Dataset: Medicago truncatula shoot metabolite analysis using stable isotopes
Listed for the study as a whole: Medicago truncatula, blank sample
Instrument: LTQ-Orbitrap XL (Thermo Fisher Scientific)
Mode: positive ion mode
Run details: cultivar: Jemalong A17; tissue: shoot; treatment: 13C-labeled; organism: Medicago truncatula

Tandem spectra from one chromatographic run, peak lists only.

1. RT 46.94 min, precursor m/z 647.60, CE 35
mz[629.68]=100  mz[628.80]=98  mz[611.77]=7  mz[610.62]=7  mz[572.63]=8  mz[571.61]=9  mz[570.61]=26  mz[569.67]=10  mz[553.67]=17  mz[552.65]=45  mz[551.56]=21  mz[534.61]=11  mz[530.56]=7  mz[515.60]=7  mz[514.69]=8  mz[355.46]=7  mz[354.42]=8  mz[353.34]=8

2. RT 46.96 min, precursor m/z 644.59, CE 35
mz[628.69]=100  mz[627.78]=70  mz[610.71]=8  mz[592.84]=6  mz[586.69]=7  mz[571.63]=7  mz[570.63]=13  mz[569.62]=21  mz[568.71]=9  mz[552.60]=18  mz[551.69]=39  mz[550.69]=15  mz[533.68]=9  mz[529.53]=6  mz[514.50]=6  mz[513.61]=6  mz[353.49]=7  mz[352.49]=6

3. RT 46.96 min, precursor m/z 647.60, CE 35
mz[629.71]=100  mz[628.81]=64  mz[611.67]=9  mz[588.59]=6  mz[572.64]=6  mz[571.70]=10  mz[570.59]=23  mz[569.53]=12  mz[558.67]=7  mz[553.74]=14  mz[552.63]=36  mz[551.74]=16  mz[535.56]=6  mz[534.66]=7  mz[530.60]=6  mz[514.58]=6  mz[355.47]=6  mz[353.48]=6

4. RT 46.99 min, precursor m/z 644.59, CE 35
mz[628.64]=100  mz[627.58]=65  mz[610.69]=8  mz[586.71]=5  mz[571.58]=7  mz[570.61]=9  mz[569.63]=21  mz[568.59]=9  mz[552.55]=16  mz[551.59]=29  mz[550.82]=17  mz[533.75]=8  mz[529.59]=6  mz[528.57]=6  mz[514.60]=6  mz[513.58]=7  mz[354.45]=7  mz[352.48]=5

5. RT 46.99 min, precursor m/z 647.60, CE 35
mz[629.65]=100  mz[628.65]=70  mz[611.73]=10  mz[572.65]=7  mz[571.67]=11  mz[570.66]=20  mz[569.61]=11  mz[554.73]=6  mz[553.65]=15  mz[552.61]=34  mz[551.76]=21  mz[544.68]=6  mz[534.63]=13  mz[533.62]=6  mz[530.53]=6  mz[529.52]=6  mz[515.58]=7  mz[354.39]=6

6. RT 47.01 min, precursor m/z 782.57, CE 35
mz[764.72]=7  mz[763.60]=10  mz[745.50]=10  mz[736.09]=6  mz[723.51]=26  mz[722.47]=100  mz[721.55]=10  mz[688.61]=4  mz[641.81]=3  mz[641.10]=3  mz[599.57]=12  mz[598.58]=26  mz[597.27]=4  mz[520.41]=25  mz[507.36]=3  mz[502.53]=21  mz[491.60]=4  mz[418.37]=4

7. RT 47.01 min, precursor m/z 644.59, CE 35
mz[628.60]=100  mz[627.64]=67  mz[610.71]=8  mz[609.63]=6  mz[587.68]=6  mz[571.66]=6  mz[570.62]=12  mz[569.62]=22  mz[568.55]=12  mz[552.65]=19  mz[551.65]=35  mz[550.57]=19  mz[533.64]=7  mz[530.56]=6  mz[529.65]=7  mz[528.65]=7  mz[354.46]=7  mz[353.41]=6

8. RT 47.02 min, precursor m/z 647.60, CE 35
mz[629.64]=100  mz[628.67]=76  mz[611.70]=7  mz[610.78]=7  mz[588.72]=5  mz[571.66]=12  mz[570.63]=27  mz[569.52]=14  mz[553.60]=15  mz[552.66]=35  mz[551.81]=27  mz[534.72]=9  mz[533.63]=6  mz[530.61]=6  mz[529.70]=7  mz[516.51]=6  mz[515.56]=7  mz[514.60]=6

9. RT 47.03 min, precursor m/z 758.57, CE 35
mz[741.78]=78  mz[740.65]=68  mz[739.63]=72  mz[662.97]=15  mz[660.54]=28  mz[659.01]=25  mz[648.80]=15  mz[625.70]=31  mz[615.39]=24  mz[600.70]=18  mz[599.56]=27  mz[589.31]=29  mz[503.48]=16  mz[502.67]=51  mz[496.45]=100  mz[479.83]=15  mz[307.25]=16  mz[235.22]=18

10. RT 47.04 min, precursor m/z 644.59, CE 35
mz[628.70]=100  mz[627.65]=32  mz[610.79]=7  mz[587.63]=5  mz[571.68]=4  mz[570.65]=10  mz[569.65]=17  mz[556.64]=5  mz[552.68]=15  mz[551.66]=31  mz[550.72]=13  mz[533.67]=7  mz[530.60]=5  mz[528.64]=6  mz[515.53]=4  mz[514.67]=6  mz[353.42]=6  mz[351.47]=4

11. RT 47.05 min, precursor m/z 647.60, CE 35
mz[629.72]=100  mz[628.70]=76  mz[611.77]=8  mz[610.73]=8  mz[587.68]=6  mz[571.69]=9  mz[570.61]=22  mz[569.66]=12  mz[553.60]=14  mz[552.64]=40  mz[551.65]=16  mz[544.65]=6  mz[534.63]=10  mz[530.73]=6  mz[529.64]=8  mz[515.55]=7  mz[514.56]=6  mz[355.42]=6

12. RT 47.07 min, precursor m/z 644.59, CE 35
mz[628.58]=100  mz[627.66]=46  mz[610.73]=8  mz[587.60]=6  mz[586.69]=5  mz[570.60]=11  mz[569.66]=19  mz[568.48]=9  mz[552.60]=15  mz[551.71]=31  mz[550.83]=12  mz[533.59]=7  mz[529.62]=6  mz[528.52]=6  mz[515.57]=5  mz[514.68]=7  mz[354.46]=6  mz[353.39]=5

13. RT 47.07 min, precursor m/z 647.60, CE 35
mz[629.68]=100  mz[628.66]=62  mz[611.67]=8  mz[610.61]=6  mz[588.64]=6  mz[571.67]=8  mz[570.64]=21  mz[569.64]=10  mz[553.62]=15  mz[552.60]=32  mz[551.71]=15  mz[534.62]=8  mz[530.57]=7  mz[529.51]=7  mz[514.58]=7  mz[355.41]=6  mz[354.33]=6  mz[353.41]=5

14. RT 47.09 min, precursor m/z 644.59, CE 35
mz[628.62]=100  mz[627.63]=74  mz[610.73]=8  mz[587.68]=6  mz[586.67]=7  mz[570.60]=12  mz[569.57]=27  mz[568.58]=10  mz[552.54]=18  mz[551.60]=38  mz[550.60]=18  mz[543.59]=7  mz[533.68]=7  mz[529.65]=8  mz[514.58]=6  mz[354.44]=7  mz[352.52]=7  mz[351.45]=6

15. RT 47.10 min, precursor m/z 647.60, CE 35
mz[629.68]=100  mz[628.62]=93  mz[611.66]=9  mz[587.73]=8  mz[572.60]=7  mz[571.63]=11  mz[570.62]=26  mz[569.64]=14  mz[558.58]=8  mz[553.61]=14  mz[552.59]=37  mz[551.60]=23  mz[534.69]=10  mz[530.69]=7  mz[529.62]=8  mz[516.60]=6  mz[515.58]=7  mz[353.43]=7

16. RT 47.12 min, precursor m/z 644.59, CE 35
mz[628.64]=100  mz[627.62]=54  mz[610.73]=7  mz[609.85]=9  mz[587.63]=6  mz[571.63]=5  mz[570.65]=12  mz[569.66]=23  mz[568.63]=10  mz[553.66]=5  mz[552.62]=17  mz[551.62]=35  mz[550.81]=13  mz[533.64]=9  mz[515.72]=5  mz[514.57]=6  mz[513.50]=5  mz[352.46]=6

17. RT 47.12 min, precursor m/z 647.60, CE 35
mz[629.64]=100  mz[628.62]=85  mz[611.72]=8  mz[593.65]=6  mz[588.63]=6  mz[571.63]=12  mz[570.62]=25  mz[569.71]=15  mz[553.59]=17  mz[552.57]=37  mz[551.62]=22  mz[534.64]=7  mz[533.82]=7  mz[530.55]=8  mz[529.57]=7  mz[515.56]=6  mz[514.53]=7  mz[354.45]=6

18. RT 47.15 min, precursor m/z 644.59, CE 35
mz[628.68]=100  mz[627.68]=59  mz[610.78]=8  mz[571.64]=8  mz[570.61]=12  mz[569.65]=21  mz[568.63]=11  mz[557.65]=6  mz[556.58]=6  mz[552.63]=15  mz[551.65]=35  mz[550.64]=14  mz[533.65]=6  mz[529.56]=6  mz[528.66]=6  mz[515.67]=6  mz[355.49]=6  mz[352.42]=6

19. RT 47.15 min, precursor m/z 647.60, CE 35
mz[629.66]=100  mz[628.63]=57  mz[611.64]=8  mz[610.63]=6  mz[588.60]=6  mz[571.64]=12  mz[570.65]=21  mz[569.58]=11  mz[553.67]=16  mz[552.63]=35  mz[551.76]=17  mz[544.56]=6  mz[534.64]=11  mz[530.64]=6  mz[529.55]=7  mz[515.59]=9  mz[354.40]=7  mz[353.52]=6

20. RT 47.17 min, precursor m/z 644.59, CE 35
mz[628.72]=100  mz[627.66]=29  mz[610.70]=7  mz[571.65]=5  mz[570.62]=9  mz[569.61]=15  mz[568.56]=6  mz[557.81]=5  mz[552.64]=18  mz[551.67]=30  mz[550.63]=11  mz[534.71]=5  mz[533.59]=8  mz[529.68]=6  mz[515.57]=5  mz[514.53]=6  mz[354.40]=5  mz[353.51]=6

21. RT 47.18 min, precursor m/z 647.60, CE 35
mz[629.63]=100  mz[628.58]=69  mz[611.71]=7  mz[588.69]=6  mz[572.57]=6  mz[571.71]=11  mz[570.71]=21  mz[569.77]=14  mz[553.66]=17  mz[552.62]=40  mz[551.61]=18  mz[534.58]=6  mz[530.63]=7  mz[529.61]=7  mz[515.59]=6  mz[354.38]=7  mz[353.43]=6  mz[351.47]=6

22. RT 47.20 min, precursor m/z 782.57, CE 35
mz[763.42]=40  mz[746.04]=16  mz[736.51]=12  mz[723.28]=33  mz[722.59]=100  mz[721.92]=48  mz[614.65]=8  mz[599.20]=10  mz[598.42]=40  mz[520.39]=29  mz[512.48]=11  mz[502.40]=95  mz[470.41]=8  mz[416.05]=22  mz[382.46]=8  mz[370.39]=9  mz[368.44]=9  mz[310.75]=10

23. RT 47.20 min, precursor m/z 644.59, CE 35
mz[628.69]=100  mz[627.81]=76  mz[610.85]=11  mz[609.73]=7  mz[587.66]=7  mz[586.59]=6  mz[571.63]=8  mz[570.61]=12  mz[569.59]=20  mz[568.62]=13  mz[552.55]=16  mz[551.63]=38  mz[550.67]=14  mz[533.64]=9  mz[528.64]=9  mz[514.53]=10  mz[353.46]=6  mz[352.29]=7

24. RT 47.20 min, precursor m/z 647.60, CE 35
mz[629.62]=100  mz[628.65]=62  mz[611.71]=6  mz[610.68]=8  mz[571.68]=7  mz[570.61]=21  mz[569.61]=11  mz[558.68]=6  mz[553.64]=13  mz[552.62]=33  mz[551.64]=16  mz[534.62]=10  mz[530.53]=6  mz[529.60]=8  mz[514.56]=6  mz[354.51]=6  mz[353.44]=7  mz[352.32]=6

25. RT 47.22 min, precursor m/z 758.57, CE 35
mz[741.76]=33  mz[740.98]=37  mz[700.74]=22  mz[666.28]=18  mz[646.45]=9  mz[615.58]=11  mz[601.48]=15  mz[576.68]=11  mz[561.79]=13  mz[530.90]=8  mz[502.81]=74  mz[497.74]=14  mz[496.40]=100  mz[478.40]=79  mz[425.20]=19  mz[344.40]=12  mz[274.31]=13  mz[254.92]=8

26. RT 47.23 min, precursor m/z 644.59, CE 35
mz[628.63]=100  mz[627.63]=56  mz[610.72]=7  mz[586.71]=6  mz[570.74]=11  mz[569.62]=19  mz[568.62]=8  mz[556.60]=5  mz[552.58]=16  mz[551.66]=33  mz[550.72]=15  mz[543.56]=5  mz[533.65]=8  mz[529.54]=5  mz[514.60]=5  mz[353.48]=6  mz[352.42]=5  mz[349.40]=6

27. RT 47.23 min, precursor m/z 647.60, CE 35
mz[629.60]=100  mz[628.63]=65  mz[588.59]=6  mz[587.75]=7  mz[572.59]=8  mz[571.61]=11  mz[570.58]=21  mz[569.57]=12  mz[553.63]=16  mz[552.59]=36  mz[551.57]=24  mz[534.64]=10  mz[530.58]=6  mz[529.63]=7  mz[516.52]=6  mz[515.52]=8  mz[355.49]=6  mz[353.41]=6

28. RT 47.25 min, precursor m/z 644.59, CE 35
mz[628.66]=100  mz[627.64]=37  mz[610.68]=8  mz[571.54]=6  mz[570.60]=10  mz[569.64]=19  mz[568.71]=7  mz[553.68]=4  mz[552.61]=16  mz[551.71]=22  mz[550.91]=10  mz[533.58]=6  mz[529.54]=4  mz[528.60]=5  mz[514.63]=8  mz[353.42]=7  mz[351.46]=5  mz[349.28]=4

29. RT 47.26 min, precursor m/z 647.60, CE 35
mz[629.62]=100  mz[628.72]=81  mz[628.10]=7  mz[611.73]=7  mz[610.66]=7  mz[588.69]=8  mz[572.65]=8  mz[571.64]=8  mz[570.61]=25  mz[569.51]=14  mz[553.57]=17  mz[552.61]=48  mz[551.61]=25  mz[544.65]=6  mz[534.71]=11  mz[533.61]=7  mz[530.54]=10  mz[515.57]=7

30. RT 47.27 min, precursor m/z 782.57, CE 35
mz[764.67]=15  mz[763.69]=12  mz[745.59]=4  mz[732.57]=4  mz[723.52]=27  mz[722.50]=100  mz[721.60]=9  mz[670.58]=5  mz[641.24]=7  mz[599.48]=9  mz[598.46]=6  mz[555.83]=5  mz[530.59]=4  mz[520.43]=43  mz[504.37]=5  mz[502.50]=29  mz[489.60]=4  mz[443.38]=5

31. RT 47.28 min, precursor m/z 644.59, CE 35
mz[628.70]=100  mz[627.68]=38  mz[610.63]=7  mz[586.60]=5  mz[571.60]=5  mz[570.66]=13  mz[569.59]=19  mz[568.64]=8  mz[553.71]=5  mz[552.60]=17  mz[551.67]=26  mz[550.87]=12  mz[533.69]=10  mz[528.81]=6  mz[514.62]=6  mz[354.47]=6  mz[353.45]=6  mz[352.39]=5

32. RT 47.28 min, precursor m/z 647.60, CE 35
mz[629.62]=100  mz[628.63]=65  mz[611.72]=6  mz[610.68]=6  mz[572.58]=6  mz[571.57]=10  mz[570.57]=19  mz[569.54]=10  mz[553.59]=16  mz[552.69]=36  mz[551.83]=18  mz[534.64]=9  mz[530.59]=7  mz[529.56]=7  mz[515.61]=9  mz[514.53]=7  mz[354.41]=6  mz[352.46]=6

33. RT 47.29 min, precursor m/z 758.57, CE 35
mz[741.76]=28  mz[740.59]=43  mz[739.83]=62  mz[738.55]=51  mz[723.09]=20  mz[713.40]=18  mz[697.32]=52  mz[694.86]=23  mz[667.73]=28  mz[615.35]=43  mz[599.59]=25  mz[588.32]=18  mz[544.71]=23  mz[502.46]=100  mz[496.54]=64  mz[409.67]=37  mz[393.50]=22  mz[388.53]=33

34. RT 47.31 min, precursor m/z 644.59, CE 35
mz[628.62]=100  mz[627.62]=68  mz[610.72]=9  mz[609.68]=7  mz[570.67]=14  mz[569.63]=23  mz[568.66]=7  mz[552.63]=19  mz[551.63]=38  mz[550.63]=15  mz[533.68]=7  mz[516.42]=6  mz[514.49]=6  mz[513.64]=8  mz[355.47]=6  mz[354.42]=6  mz[353.37]=6  mz[352.44]=7

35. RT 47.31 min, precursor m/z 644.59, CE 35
mz[627.67]=100  mz[626.80]=68  mz[609.72]=10  mz[585.68]=6  mz[570.67]=7  mz[569.73]=13  mz[568.65]=18  mz[567.87]=10  mz[552.69]=7  mz[551.60]=26  mz[550.63]=34  mz[549.72]=11  mz[542.56]=5  mz[532.64]=9  mz[528.50]=9  mz[513.52]=8  mz[512.52]=5  mz[353.42]=7

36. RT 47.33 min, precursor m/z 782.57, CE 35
mz[764.48]=19  mz[763.70]=18  mz[745.96]=14  mz[723.34]=49  mz[722.33]=100  mz[687.56]=6  mz[672.61]=5  mz[647.12]=5  mz[641.68]=6  mz[599.65]=9  mz[598.61]=15  mz[542.60]=11  mz[520.44]=32  mz[502.47]=42  mz[488.45]=14  mz[457.35]=4  mz[347.66]=5  mz[265.55]=4

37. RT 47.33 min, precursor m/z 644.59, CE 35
mz[628.67]=100  mz[627.69]=57  mz[610.68]=9  mz[609.63]=5  mz[587.65]=6  mz[571.62]=8  mz[570.54]=9  mz[569.66]=20  mz[568.63]=9  mz[552.66]=14  mz[551.70]=36  mz[550.64]=13  mz[533.69]=7  mz[529.64]=7  mz[528.64]=5  mz[514.60]=7  mz[354.43]=7  mz[352.40]=6

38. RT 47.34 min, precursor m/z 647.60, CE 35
mz[629.59]=100  mz[628.65]=67  mz[611.74]=8  mz[610.71]=6  mz[588.73]=5  mz[572.66]=5  mz[571.65]=12  mz[570.61]=21  mz[569.57]=14  mz[553.58]=15  mz[552.59]=39  mz[551.65]=19  mz[534.68]=9  mz[530.53]=6  mz[529.58]=6  mz[516.64]=5  mz[515.58]=7  mz[353.46]=6

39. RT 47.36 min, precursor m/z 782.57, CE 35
mz[764.57]=4  mz[763.61]=16  mz[746.35]=10  mz[745.51]=11  mz[723.35]=70  mz[722.44]=100  mz[721.63]=15  mz[708.73]=6  mz[641.57]=17  mz[615.87]=5  mz[614.90]=4  mz[599.53]=15  mz[598.68]=36  mz[543.48]=6  mz[520.10]=38  mz[502.47]=55  mz[470.47]=5  mz[305.21]=4

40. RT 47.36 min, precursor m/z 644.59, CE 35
mz[628.58]=100  mz[627.58]=66  mz[610.65]=10  mz[586.72]=7  mz[571.62]=7  mz[570.64]=14  mz[569.59]=25  mz[568.60]=10  mz[552.57]=19  mz[551.62]=38  mz[550.64]=19  mz[534.74]=7  mz[533.62]=9  mz[529.57]=8  mz[514.55]=7  mz[354.49]=6  mz[353.49]=7  mz[352.41]=7

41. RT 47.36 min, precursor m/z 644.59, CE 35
mz[627.74]=100  mz[626.67]=61  mz[609.68]=9  mz[585.58]=6  mz[570.62]=8  mz[569.55]=9  mz[568.62]=21  mz[567.58]=7  mz[552.62]=7  mz[551.65]=20  mz[550.71]=35  mz[549.71]=15  mz[532.61]=12  mz[528.61]=7  mz[514.59]=7  mz[513.64]=6  mz[512.64]=6  mz[352.47]=6

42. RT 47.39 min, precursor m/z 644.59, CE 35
mz[628.63]=100  mz[627.64]=61  mz[610.66]=8  mz[587.72]=5  mz[571.57]=6  mz[570.56]=9  mz[569.62]=19  mz[568.59]=6  mz[552.60]=14  mz[551.68]=34  mz[550.53]=15  mz[543.58]=6  mz[533.63]=8  mz[529.60]=7  mz[528.72]=6  mz[515.49]=6  mz[513.56]=7  mz[352.54]=6

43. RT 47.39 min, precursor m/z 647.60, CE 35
mz[629.66]=100  mz[628.68]=83  mz[611.73]=7  mz[587.66]=6  mz[571.60]=11  mz[570.67]=23  mz[569.78]=13  mz[553.63]=15  mz[552.63]=40  mz[551.67]=18  mz[534.63]=9  mz[530.66]=8  mz[529.52]=8  mz[516.64]=6  mz[515.61]=7  mz[514.59]=7  mz[354.40]=6  mz[353.39]=7

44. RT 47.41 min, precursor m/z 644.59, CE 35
mz[628.63]=100  mz[627.62]=54  mz[610.69]=8  mz[609.63]=5  mz[587.61]=5  mz[571.52]=5  mz[570.60]=10  mz[569.64]=22  mz[568.74]=9  mz[552.70]=14  mz[551.65]=33  mz[550.65]=12  mz[543.58]=5  mz[533.63]=8  mz[529.62]=8  mz[515.60]=6  mz[354.42]=7  mz[351.42]=5

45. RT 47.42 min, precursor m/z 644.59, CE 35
mz[627.65]=100  mz[626.67]=60  mz[609.78]=9  mz[570.49]=6  mz[569.59]=11  mz[568.67]=13  mz[567.82]=11  mz[552.64]=5  mz[551.63]=15  mz[550.62]=32  mz[549.62]=10  mz[532.69]=8  mz[528.57]=7  mz[515.60]=5  mz[514.57]=5  mz[513.60]=6  mz[354.46]=5  mz[352.44]=6

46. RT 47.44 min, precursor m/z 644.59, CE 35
mz[628.61]=100  mz[627.61]=65  mz[610.76]=8  mz[609.65]=6  mz[587.66]=6  mz[571.64]=5  mz[570.62]=10  mz[569.64]=22  mz[568.66]=11  mz[552.60]=19  mz[551.59]=36  mz[550.62]=17  mz[533.60]=9  mz[529.62]=7  mz[528.59]=7  mz[514.62]=6  mz[354.48]=7  mz[353.42]=6

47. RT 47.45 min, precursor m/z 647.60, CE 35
mz[629.64]=100  mz[628.67]=52  mz[611.75]=7  mz[587.59]=7  mz[571.60]=11  mz[570.61]=20  mz[569.64]=7  mz[553.72]=17  mz[552.62]=35  mz[551.58]=14  mz[534.59]=11  mz[530.58]=7  mz[529.63]=6  mz[515.55]=7  mz[514.57]=5  mz[354.50]=7  mz[353.44]=7  mz[352.43]=5

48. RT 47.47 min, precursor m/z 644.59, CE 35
mz[628.61]=100  mz[627.65]=45  mz[610.81]=7  mz[609.82]=5  mz[587.74]=5  mz[570.57]=9  mz[569.71]=15  mz[569.02]=9  mz[556.56]=5  mz[552.66]=16  mz[551.63]=34  mz[550.60]=10  mz[533.56]=7  mz[529.59]=5  mz[528.58]=5  mz[515.57]=5  mz[514.55]=5  mz[352.45]=6

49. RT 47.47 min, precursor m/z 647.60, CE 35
mz[629.68]=100  mz[628.66]=53  mz[611.70]=8  mz[610.64]=7  mz[588.73]=5  mz[587.61]=6  mz[571.70]=12  mz[570.64]=21  mz[569.58]=13  mz[558.66]=5  mz[553.66]=14  mz[552.61]=32  mz[551.66]=15  mz[534.73]=8  mz[530.60]=6  mz[529.59]=5  mz[528.79]=5  mz[515.51]=7

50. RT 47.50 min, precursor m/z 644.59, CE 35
mz[628.63]=100  mz[627.63]=54  mz[610.74]=6  mz[609.64]=5  mz[570.57]=10  mz[569.61]=18  mz[568.67]=11  mz[552.60]=14  mz[551.62]=34  mz[550.63]=15  mz[533.60]=8  mz[532.73]=5  mz[529.51]=6  mz[515.70]=6  mz[514.62]=6  mz[355.50]=5  mz[353.42]=6  mz[352.40]=6

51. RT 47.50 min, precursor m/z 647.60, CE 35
mz[629.61]=100  mz[628.61]=66  mz[611.59]=11  mz[587.55]=7  mz[572.65]=6  mz[571.70]=12  mz[570.65]=18  mz[569.80]=14  mz[553.61]=14  mz[552.60]=41  mz[551.53]=18  mz[534.63]=9  mz[533.73]=6  mz[531.63]=6  mz[530.66]=8  mz[516.57]=6  mz[515.55]=7  mz[353.44]=7

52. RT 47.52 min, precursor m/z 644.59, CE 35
mz[628.65]=100  mz[627.66]=70  mz[610.75]=8  mz[587.66]=6  mz[586.66]=6  mz[570.60]=10  mz[569.65]=20  mz[568.77]=10  mz[552.57]=19  mz[551.60]=38  mz[550.59]=13  mz[533.50]=7  mz[529.62]=8  mz[515.55]=6  mz[514.61]=8  mz[354.51]=6  mz[353.39]=6  mz[352.50]=7

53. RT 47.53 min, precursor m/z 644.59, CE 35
mz[627.66]=100  mz[626.63]=48  mz[609.70]=6  mz[585.71]=5  mz[570.65]=6  mz[569.57]=12  mz[568.57]=19  mz[567.50]=5  mz[552.63]=7  mz[551.66]=15  mz[550.67]=33  mz[549.75]=10  mz[532.66]=8  mz[529.66]=6  mz[528.60]=7  mz[513.65]=5  mz[353.43]=7  mz[352.39]=6

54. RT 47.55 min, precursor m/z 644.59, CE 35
mz[628.65]=100  mz[627.69]=71  mz[610.71]=7  mz[609.60]=7  mz[571.53]=7  mz[570.58]=13  mz[569.60]=22  mz[568.65]=13  mz[552.63]=19  mz[551.65]=39  mz[550.56]=16  mz[533.63]=8  mz[529.59]=6  mz[528.52]=8  mz[515.61]=6  mz[514.56]=6  mz[354.45]=7  mz[353.49]=7

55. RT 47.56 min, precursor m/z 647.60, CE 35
mz[629.62]=100  mz[628.57]=45  mz[611.65]=8  mz[610.66]=5  mz[573.62]=5  mz[572.65]=5  mz[571.61]=9  mz[570.61]=15  mz[569.71]=8  mz[553.60]=15  mz[552.65]=30  mz[551.72]=14  mz[545.64]=5  mz[534.67]=6  mz[530.55]=6  mz[529.52]=6  mz[515.57]=6  mz[352.41]=6

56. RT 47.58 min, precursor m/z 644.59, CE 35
mz[628.63]=100  mz[627.63]=49  mz[610.70]=6  mz[587.71]=6  mz[570.64]=11  mz[569.65]=25  mz[568.68]=10  mz[558.53]=6  mz[556.63]=7  mz[552.60]=14  mz[551.64]=36  mz[550.63]=12  mz[533.72]=6  mz[529.49]=7  mz[528.59]=7  mz[515.55]=7  mz[355.41]=6  mz[353.38]=6

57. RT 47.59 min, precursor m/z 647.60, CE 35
mz[629.64]=100  mz[628.60]=60  mz[611.62]=9  mz[586.85]=6  mz[572.60]=9  mz[571.63]=8  mz[570.66]=23  mz[569.67]=11  mz[557.61]=6  mz[553.69]=15  mz[552.60]=35  mz[551.57]=17  mz[534.57]=7  mz[529.63]=6  mz[515.52]=6  mz[514.64]=6  mz[500.52]=6  mz[352.47]=6

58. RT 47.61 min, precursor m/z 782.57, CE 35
mz[764.74]=9  mz[763.78]=16  mz[746.73]=6  mz[736.73]=4  mz[723.45]=38  mz[722.31]=100  mz[641.54]=12  mz[599.36]=4  mz[598.62]=24  mz[544.64]=15  mz[543.84]=4  mz[520.54]=23  mz[502.48]=41  mz[438.09]=5  mz[354.20]=5  mz[316.85]=4  mz[313.30]=4  mz[246.69]=4

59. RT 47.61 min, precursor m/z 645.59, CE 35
mz[629.68]=100  mz[628.71]=62  mz[611.75]=8  mz[571.59]=8  mz[570.64]=20  mz[569.69]=11  mz[553.70]=12  mz[552.63]=35  mz[551.66]=16  mz[534.67]=7  mz[533.57]=6  mz[531.61]=5  mz[530.56]=6  mz[529.62]=7  mz[515.66]=6  mz[514.62]=6  mz[354.44]=6  mz[353.56]=7

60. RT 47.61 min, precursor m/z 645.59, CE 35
mz[628.64]=100  mz[627.65]=68  mz[610.81]=8  mz[609.60]=6  mz[592.66]=7  mz[587.59]=7  mz[570.68]=12  mz[569.65]=17  mz[568.84]=13  mz[552.53]=17  mz[551.62]=34  mz[550.66]=16  mz[533.60]=7  mz[530.50]=6  mz[529.58]=7  mz[515.58]=6  mz[353.34]=6  mz[352.46]=7
